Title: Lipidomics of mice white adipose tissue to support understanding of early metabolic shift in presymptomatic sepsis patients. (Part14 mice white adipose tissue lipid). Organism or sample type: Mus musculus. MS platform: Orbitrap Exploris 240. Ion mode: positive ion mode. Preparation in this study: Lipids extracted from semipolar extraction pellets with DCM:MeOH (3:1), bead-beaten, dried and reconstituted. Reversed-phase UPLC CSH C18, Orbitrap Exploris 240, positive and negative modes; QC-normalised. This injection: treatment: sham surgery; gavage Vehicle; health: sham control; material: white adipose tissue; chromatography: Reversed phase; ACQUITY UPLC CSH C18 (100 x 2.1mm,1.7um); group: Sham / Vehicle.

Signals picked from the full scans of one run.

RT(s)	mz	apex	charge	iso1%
183	746.595	2.4e6	-	-
183	588.418	1.0e6	1	49
183	762.569	7.6e5	-	-
183	310.310	5.0e5	-	-
183	511.255	4.8e5	1	38
183	537.310	4.0e5	-	-
183	801.577	3.6e5	-	-
183	718.501	3.5e5	-	-
183	427.290	2.4e5	-	-
183	560.386	2.3e5	-	-
183	443.268	2.9e6	1	26
183	515.329	1.6e6	1	31
183	210.110	6.3e5	-	-
183	758.436	5.8e5	-	-
183	703.566	5.1e5	1	54
183	548.202	3.7e5	-	-
183	573.226	3.4e5	-	-
183	430.274	3.2e5	-	-
183	271.916	3.2e5	-	-
183	484.152	2.5e5	-	-
183	467.205	2.4e5	-	-
183	1113.890	2.3e5	1	62
184	214.918	2.4e6	-	-
184	232.928	1.2e6	-	-
184	255.944	1.1e6	-	-
184	506.191	9.1e5	1	28
184	411.243	8.2e5	1	26
184	469.232	6.9e5	1	40
184	425.152	6.0e5	-	-
184	450.201	5.2e5	-	-
184	716.428	4.9e5	1	51
184	617.141	4.2e5	-	-
184	441.125	4.2e5	-	-
184	466.179	4.2e5	-	-
184	443.163	4.2e5	-	-
184	702.374	4.1e5	1	68
184	597.504	3.8e5	-	-
184	500.174	3.7e5	1	45
184	331.248	3.7e5	-	-
184	710.408	3.6e5	1	40
184	239.967	3.5e5	-	-
184	778.397	3.4e5	1	62
184	568.161	3.4e5	-	-
184	704.190	3.2e5	1	56
184	395.220	3.0e5	-	-
184	482.151	3.0e5	-	-
184	274.975	3.0e5	-	-
184	295.957	2.9e5	-	-
184	635.387	2.9e5	-	-
184	485.209	2.7e5	-	-
184	216.951	2.5e5	-	-
184	497.162	2.5e5	-	-
184	273.917	2.5e5	-	-
184	974.580	2.4e5	1	80
184	277.008	2.3e5	-	-
185	282.905	4.1e5	-	-
185	493.140	2.5e5	-	-
185	492.139	2.4e5	-	-
186	671.135	5.9e5	1	59
186	778.210	3.0e5	1	63
187	688.161	9.7e5	1	62
187	684.258	3.5e5	-	-
187	582.208	3.2e5	-	-
187	319.263	2.5e5	-	-
187	373.081	2.3e5	1	37
188	729.581	9.4e5	1	56
188	764.159	9.3e5	1	70
188	745.554	3.6e5	1	50
188	615.456	2.9e5	-	-
188	728.586	2.7e5	-	-
189	401.341	4.3e5	-	-
189	559.397	2.6e5	-	-
189	523.340	2.5e5	-	-
189	507.366	1.8e6	1	40
189	502.410	1.6e6	1	32
189	745.490	4.0e5	1	36
190	769.575	2.1e6	1	44
190	923.739	6.6e5	2	63
190	370.368	6.1e5	-	-
190	744.584	5.5e5	1	59
190	1090.738	4.5e5	-	-
190	561.437	3.7e5	-	-
190	467.373	3.5e5	-	-
190	841.158	2.6e5	-	-
190	1053.796	2.6e5	-	-
190	806.511	2.4e5	-	-
190	1075.773	2.4e5	-	-
190	842.157	2.3e5	-	-
190	1127.883	2.3e5	-	-
191	359.316	3.2e6	1	26
191	818.566	3.1e6	1	48
191	770.535	2.9e6	1	55
191	341.305	2.8e6	1	25
191	741.640	2.7e6	-	-
191	397.272	2.2e6	1	28
191	1037.827	1.7e6	1	67
191	983.708	1.5e6	2	99
191	785.598	1.4e6	1	64
191	1120.869	9.7e5	-	-
191	853.539	9.3e5	1	39
191	805.057	9.0e5	2	64
191	1149.856	8.9e5	1	77
191	427.290	8.8e5	-	-
191	740.091	8.7e5	-	-
191	549.454	8.5e5	2	77
191	763.053	7.9e5	1	62
191	679.519	6.6e5	1	52
191	760.647	6.0e5	1	42
191	203.086	6.0e5	-	-
191	697.491	5.5e5	1	50
191	460.259	5.5e5	-	-
191	565.429	5.3e5	-	-
191	449.212	5.3e5	-	-
191	854.488	4.8e5	1	72
191	459.240	4.7e5	-	-
191	376.342	4.5e5	1	35
191	428.293	4.3e5	-	-
191	1081.762	4.2e5	1	96
191	461.241	4.1e5	-	-
191	380.209	4.0e5	-	-
191	961.179	4.0e5	2	89
191	1021.847	3.9e5	1	82
191	895.584	3.9e5	-	-
191	451.211	3.9e5	-	-
191	1067.747	3.8e5	1	75
191	809.518	3.7e5	-	-
191	919.744	2.9e5	2	82
191	825.535	2.9e5	-	-
191	503.328	2.7e5	-	-
191	1105.893	2.6e5	1	100
191	1306.093	2.6e5	-	-
191	663.541	2.6e5	1	49
191	840.158	2.6e5	-	-
191	743.593	2.5e5	-	-
191	1102.309	2.4e5	1	109
191	775.570	2.4e5	-	-
191	1061.786	2.4e5	-	-
191	463.236	2.3e5	-	-
191	1052.790	2.3e5	-	-
191	694.484	1.1e6	1	64
191	765.608	5.2e5	1	57
191	453.254	3.9e5	-	-
191	923.656	2.9e5	-	-
191	890.465	2.8e5	-	-
191	484.294	2.6e5	-	-
191	768.652	2.2e5	-	-
191	695.097	2.2e5	-	-
192	690.140	1.4e6	1	62
192	762.569	1.3e6	-	-
192	571.397	7.5e5	1	50
192	768.578	5.0e5	-	-
192	785.549	3.2e5	-	-
192	1091.742	3.2e5	1	43
192	1074.769	2.6e5	-	-
193	533.381	2.2e6	1	35
193	371.240	9.6e5	1	21
193	423.326	7.7e5	-	-
193	210.110	4.7e5	-	-
193	665.530	3.7e5	1	52
193	463.319	3.5e5	-	-
193	527.220	2.4e5	-	-
193	654.332	2.4e5	-	-
193	610.489	2.3e5	-	-
193	566.442	9.1e5	1	37
193	336.326	8.2e5	-	-
193	511.256	7.6e5	1	15
193	396.232	6.5e5	1	26
193	597.116	4.7e5	-	-
193	579.105	4.2e5	1	54
193	493.389	3.5e5	-	-
193	599.115	3.3e5	-	-
193	783.663	3.3e5	-	-
193	598.116	3.0e5	-	-
193	304.300	2.7e5	-	-
194	528.426	2.6e6	1	34
194	593.158	2.5e6	1	54
194	221.111	1.4e6	-	-
194	798.699	4.7e5	1	41
195	505.178	2.0e6	1	34
195	449.115	1.8e6	1	27
195	564.251	1.1e6	1	44
195	770.668	6.9e5	1	46
195	549.355	5.7e5	1	29
195	642.175	3.9e5	1	48
195	656.191	3.0e5	1	57
195	628.500	2.3e5	-	-
195	535.388	2.3e5	-	-
195	635.129	1.9e6	1	60
195	672.219	1.6e6	1	53
195	523.097	9.1e5	1	37
195	556.459	8.2e5	-	-
195	595.134	7.8e5	-	-
195	359.028	5.1e5	-	-
195	543.133	2.9e5	-	-
195	549.416	2.6e5	2	57
195	464.130	2.5e5	-	-
195	710.395	2.4e5	-	-
195	587.369	2.4e5	-	-
196	686.236	1.4e6	1	66
196	537.148	8.7e5	1	56
